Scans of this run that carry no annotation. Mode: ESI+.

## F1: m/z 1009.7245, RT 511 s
[
815.696 / 1000
1009.725 / 237
184.073 / 135
413.268 / 31
]

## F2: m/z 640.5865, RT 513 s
[
605.548 / 1000
341.305 / 191
339.289 / 173
640.585 / 123
623.558 / 37
]

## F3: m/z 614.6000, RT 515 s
[
579.530 / 1000
341.305 / 245
313.274 / 228
597.542 / 49
577.674 / 21
239.237 / 20
]

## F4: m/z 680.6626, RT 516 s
[
680.662 / 1000
663.452 / 167
59.063 / 128
607.391 / 62
383.314 / 39
604.599 / 39
495.263 / 32
551.321 / 31
407.317 / 21
435.350 / 13
575.503 / 13
662.655 / 11
381.302 / 10
621.049 / 9
622.606 / 9
547.464 / 8
427.005 / 8
379.284 / 7
439.207 / 7
409.327 / 6
645.525 / 6
313.268 / 6
519.432 / 6
663.556 / 5
264.272 / 5
]

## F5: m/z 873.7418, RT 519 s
[
815.697 / 1000
873.739 / 294
184.074 / 162
814.573 / 34
]

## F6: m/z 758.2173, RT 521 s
[
758.217 / 1000
184.074 / 187
281.052 / 131
503.105 / 104
429.087 / 81
341.018 / 60
355.071 / 47
415.036 / 46
221.084 / 26
299.060 / 20
207.032 / 15
147.066 / 11
326.962 / 9
359.031 / 8
267.000 / 7
]

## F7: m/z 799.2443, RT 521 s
[
411.046 / 1000
217.018 / 535
605.073 / 310
799.246 / 222
587.057 / 48
393.036 / 25
59.063 / 24
184.073 / 21
]

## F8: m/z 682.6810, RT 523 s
[
682.679 / 1000
59.063 / 259
619.615 / 54
665.454 / 53
665.473 / 39
497.273 / 21
60.065 / 20
264.269 / 20
623.048 / 16
637.631 / 12
606.603 / 12
59.088 / 12
294.996 / 11
369.345 / 9
647.578 / 8
284.302 / 8
619.656 / 8
265.280 / 8
147.109 / 8
619.638 / 8
497.252 / 7
]

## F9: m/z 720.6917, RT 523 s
[
720.695 / 1000
579.532 / 129
59.063 / 111
635.548 / 34
184.077 / 34
718.292 / 32
644.634 / 23
702.670 / 21
605.543 / 20
369.346 / 15
644.605 / 14
278.283 / 13
662.625 / 10
661.539 / 10
718.413 / 7
605.506 / 7
59.083 / 6
]

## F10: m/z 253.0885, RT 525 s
[
195.037 / 1000
116.969 / 721
59.064 / 490
253.090 / 99
134.979 / 70
152.990 / 30
88.938 / 28
114.953 / 26
]

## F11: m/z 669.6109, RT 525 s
[
651.645 / 1000
59.063 / 818
300.285 / 97
633.639 / 95
634.570 / 62
282.278 / 54
301.291 / 45
370.343 / 42
283.284 / 41
624.613 / 27
339.278 / 25
]

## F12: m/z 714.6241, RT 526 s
[
714.621 / 1000
341.303 / 705
679.594 / 610
697.597 / 579
413.328 / 466
607.567 / 233
395.319 / 211
369.355 / 144
369.345 / 76
679.563 / 72
267.265 / 53
129.051 / 45
383.317 / 32
712.343 / 22
697.628 / 21
249.252 / 19
551.500 / 14
]

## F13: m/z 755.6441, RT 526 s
[
755.647 / 1000
695.509 / 171
59.063 / 92
670.598 / 45
580.547 / 45
635.490 / 31
454.365 / 27
695.540 / 20
323.217 / 18
185.081 / 14
635.517 / 13
]

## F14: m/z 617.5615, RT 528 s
[
617.558 / 1000
582.539 / 722
370.357 / 203
59.062 / 185
314.274 / 85
369.347 / 58
580.537 / 44
600.552 / 38
343.303 / 27
195.032 / 25
581.545 / 21
344.318 / 20
521.760 / 20
313.274 / 16
]

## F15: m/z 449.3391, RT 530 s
[
59.062 / 1000
195.036 / 389
255.110 / 208
254.093 / 130
431.016 / 101
368.338 / 94
197.048 / 91
152.991 / 80
428.840 / 67
286.866 / 55
255.093 / 52
238.999 / 50
]

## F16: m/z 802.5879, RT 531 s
[
427.247 / 1000
359.316 / 734
184.073 / 641
341.303 / 523
483.385 / 201
267.267 / 113
802.598 / 107
785.544 / 84
785.576 / 68
185.076 / 66
767.538 / 34
744.595 / 21
]

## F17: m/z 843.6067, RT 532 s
[
843.596 / 1000
649.563 / 412
217.018 / 305
184.073 / 163
648.556 / 138
218.021 / 73
723.544 / 61
647.560 / 48
785.576 / 46
783.577 / 33
724.545 / 28
59.064 / 24
663.511 / 18
219.020 / 16
185.077 / 15
785.653 / 12
195.033 / 12
785.614 / 12
840.869 / 10
783.515 / 10
825.709 / 9
]

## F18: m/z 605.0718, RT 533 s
[
411.047 / 1000
217.018 / 826
]

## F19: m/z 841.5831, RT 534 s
[
647.556 / 1000
841.586 / 697
217.017 / 521
184.073 / 62
]

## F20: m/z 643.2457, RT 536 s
[
608.566 / 1000
607.563 / 509
341.304 / 420
342.309 / 282
626.578 / 45
267.269 / 32
606.619 / 26
610.183 / 26
]

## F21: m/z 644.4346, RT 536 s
[
609.569 / 1000
342.309 / 204
608.568 / 167
343.312 / 131
341.306 / 117
607.565 / 64
627.581 / 38
]

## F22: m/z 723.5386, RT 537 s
[
723.542 / 1000
663.522 / 384
323.225 / 272
341.238 / 58
379.252 / 33
706.501 / 27
397.263 / 24
607.491 / 17
603.501 / 14
681.523 / 11
]

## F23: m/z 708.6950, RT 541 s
[
708.696 / 1000
59.063 / 129
411.346 / 125
435.348 / 90
575.502 / 58
632.636 / 36
409.331 / 27
603.527 / 21
649.562 / 14
648.552 / 13
650.644 / 10
264.269 / 10
521.452 / 9
463.377 / 8
437.357 / 7
691.593 / 7
491.401 / 6
263.237 / 6
519.439 / 6
385.348 / 6
407.315 / 5
]

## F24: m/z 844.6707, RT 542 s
[
195.036 / 1000
184.073 / 254
786.598 / 185
650.565 / 63
116.968 / 49
632.634 / 46
217.017 / 41
185.079 / 25
649.564 / 23
]

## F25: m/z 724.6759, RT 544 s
[
724.678 / 1000
100.113 / 247
664.526 / 132
323.226 / 45
324.229 / 37
59.063 / 25
663.524 / 14
83.088 / 13
707.505 / 12
341.237 / 11
369.352 / 9
342.237 / 9
722.213 / 8
380.259 / 7
648.658 / 7
722.344 / 6
398.267 / 6
]

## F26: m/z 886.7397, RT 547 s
[
886.742 / 1000
589.482 / 398
599.502 / 140
869.722 / 113
615.497 / 78
573.487 / 58
253.090 / 57
851.727 / 39
613.480 / 36
587.467 / 31
601.510 / 23
828.690 / 23
591.496 / 21
575.493 / 20
261.107 / 16
237.085 / 14
195.039 / 14
617.511 / 12
828.657 / 8
724.712 / 8
184.074 / 8
]

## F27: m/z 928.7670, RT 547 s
[
928.771 / 1000
869.640 / 156
901.463 / 47
745.641 / 39
59.064 / 32
870.708 / 20
870.433 / 15
655.501 / 15
831.518 / 14
863.590 / 13
847.570 / 13
870.663 / 12
925.748 / 10
253.092 / 10
911.735 / 9
817.515 / 9
761.506 / 9
843.407 / 8
723.694 / 8
843.690 / 8
780.543 / 8
629.490 / 8
868.594 / 7
647.549 / 7
734.595 / 7
863.554 / 7
835.539 / 6
893.656 / 6
]

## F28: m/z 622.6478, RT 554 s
[
622.644 / 1000
604.633 / 174
268.300 / 128
354.367 / 54
371.060 / 35
286.314 / 34
605.589 / 24
605.621 / 18
254.286 / 16
340.359 / 13
321.278 / 10
587.307 / 9
557.254 / 9
282.311 / 8
371.041 / 7
587.623 / 6
562.800 / 6
]

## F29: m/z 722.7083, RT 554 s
[
722.710 / 1000
59.063 / 114
607.559 / 51
705.496 / 48
646.648 / 28
664.651 / 24
451.390 / 22
687.621 / 17
705.467 / 17
563.501 / 17
425.361 / 16
465.410 / 15
581.534 / 14
264.269 / 13
623.661 / 12
521.459 / 12
423.339 / 10
369.359 / 9
369.344 / 9
704.690 / 9
687.656 / 9
704.736 / 8
339.287 / 7
184.075 / 7
628.637 / 7
575.516 / 7
423.376 / 6
427.006 / 6
]

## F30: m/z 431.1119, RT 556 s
[
237.084 / 1000
195.036 / 716
116.968 / 138
431.113 / 82
134.978 / 42
]

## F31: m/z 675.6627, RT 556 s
[
640.625 / 1000
360.351 / 404
675.659 / 110
642.286 / 89
658.637 / 65
638.577 / 42
642.070 / 39
642.670 / 37
641.691 / 36
642.484 / 34
281.284 / 26
641.923 / 21
]

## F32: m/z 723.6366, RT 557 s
[
723.635 / 1000
59.063 / 140
706.507 / 123
663.516 / 48
608.569 / 31
664.481 / 25
323.221 / 24
664.642 / 20
705.633 / 16
660.657 / 15
370.361 / 11
369.353 / 11
335.217 / 11
721.355 / 10
660.628 / 7
323.237 / 7
]

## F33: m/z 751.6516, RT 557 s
[
751.650 / 1000
691.555 / 468
351.256 / 219
323.228 / 140
59.062 / 91
709.565 / 50
691.593 / 40
734.589 / 31
369.278 / 29
579.537 / 27
341.236 / 21
716.647 / 20
397.268 / 11
749.155 / 10
]

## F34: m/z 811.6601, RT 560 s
[
811.654 / 1000
751.572 / 518
184.074 / 269
691.547 / 133
752.584 / 68
185.079 / 32
323.227 / 31
524.470 / 27
351.257 / 24
538.446 / 24
793.657 / 23
752.539 / 22
749.495 / 16
466.390 / 13
237.139 / 13
808.979 / 13
793.691 / 13
59.064 / 12
495.422 / 11
578.523 / 11
572.472 / 11
551.482 / 11
534.444 / 10
]

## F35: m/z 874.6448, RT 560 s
[
680.619 / 1000
874.649 / 829
217.019 / 471
]

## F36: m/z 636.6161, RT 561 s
[
618.652 / 1000
268.299 / 796
368.389 / 278
286.311 / 132
634.551 / 30
296.325 / 26
95.087 / 21
]

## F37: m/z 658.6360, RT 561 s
[
640.626 / 1000
658.642 / 234
360.351 / 178
]

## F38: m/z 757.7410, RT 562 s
[
757.740 / 1000
675.588 / 644
100.113 / 326
697.586 / 282
337.238 / 72
338.241 / 71
184.072 / 33
755.299 / 23
356.249 / 15
83.087 / 14
355.248 / 14
]

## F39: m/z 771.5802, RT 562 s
[
771.587 / 1000
711.555 / 289
753.575 / 214
114.094 / 188
431.286 / 162
360.350 / 104
184.072 / 93
59.063 / 63
640.645 / 59
754.539 / 43
352.221 / 37
195.030 / 33
736.537 / 21
]

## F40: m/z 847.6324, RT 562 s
[
195.036 / 1000
847.634 / 420
680.612 / 105
789.621 / 48
116.968 / 35
830.724 / 28
675.574 / 27
680.642 / 26
789.580 / 25
]

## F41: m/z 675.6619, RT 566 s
[
640.627 / 1000
360.353 / 171
675.661 / 67
658.639 / 21
]

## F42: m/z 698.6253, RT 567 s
[
341.305 / 1000
698.626 / 576
681.600 / 110
607.565 / 85
]

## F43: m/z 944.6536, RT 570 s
[
569.332 / 1000
359.315 / 404
483.384 / 230
341.304 / 228
553.294 / 175
625.463 / 89
471.216 / 88
597.428 / 72
927.624 / 68
427.254 / 66
909.787 / 65
267.271 / 50
927.655 / 49
909.625 / 44
884.578 / 39
389.136 / 34
489.232 / 32
597.467 / 28
689.619 / 25
467.399 / 22
195.033 / 21
927.740 / 21
471.236 / 20
]

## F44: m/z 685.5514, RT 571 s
[
685.548 / 1000
650.613 / 992
317.209 / 92
384.355 / 54
370.357 / 44
649.612 / 30
369.346 / 29
383.357 / 29
341.303 / 28
412.390 / 25
342.308 / 25
]

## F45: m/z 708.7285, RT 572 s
[
708.726 / 1000
369.352 / 205
59.063 / 121
295.221 / 69
411.355 / 51
650.683 / 45
673.591 / 39
691.515 / 31
409.328 / 30
691.609 / 23
690.660 / 23
673.568 / 23
367.340 / 23
648.812 / 23
593.498 / 22
305.260 / 21
135.119 / 17
371.358 / 11
367.363 / 11
277.220 / 10
57.073 / 7
370.351 / 6
]

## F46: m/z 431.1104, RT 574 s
[
237.083 / 1000
195.036 / 654
116.969 / 174
431.112 / 102
134.979 / 32
]

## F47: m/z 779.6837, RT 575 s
[
779.684 / 1000
59.063 / 131
744.624 / 102
762.628 / 28
474.327 / 16
221.049 / 12
473.334 / 10
743.458 / 10
714.585 / 9
777.184 / 9
726.626 / 7
761.636 / 6
222.049 / 6
461.298 / 6
491.330 / 5
237.044 / 5
462.308 / 5
]

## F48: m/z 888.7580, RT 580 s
[
888.757 / 1000
577.517 / 189
871.729 / 160
615.495 / 114
575.500 / 91
601.513 / 81
589.478 / 74
591.512 / 35
871.772 / 28
853.720 / 24
600.508 / 19
603.555 / 18
830.715 / 18
184.075 / 16
573.476 / 14
233.200 / 14
573.500 / 13
603.508 / 13
569.463 / 12
545.450 / 12
784.560 / 11
830.654 / 11
574.475 / 10
195.035 / 10
597.483 / 10
784.585 / 9
277.210 / 9
703.620 / 8
]

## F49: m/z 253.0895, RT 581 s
[
195.037 / 1000
116.969 / 740
59.063 / 484
253.092 / 104
134.979 / 62
152.991 / 27
88.937 / 27
114.953 / 24
]

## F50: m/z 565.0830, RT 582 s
[
371.055 / 1000
195.036 / 239
329.007 / 141
565.084 / 110
268.945 / 41
310.996 / 34
353.044 / 32
116.968 / 25
]

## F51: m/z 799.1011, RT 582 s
[
411.046 / 1000
217.017 / 520
605.070 / 282
799.104 / 163
587.063 / 49
393.034 / 34
]

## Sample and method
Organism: Homo sapiens
Material: fasted plasma
Clinical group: healthy control
Method: positive mode QTOF
Project: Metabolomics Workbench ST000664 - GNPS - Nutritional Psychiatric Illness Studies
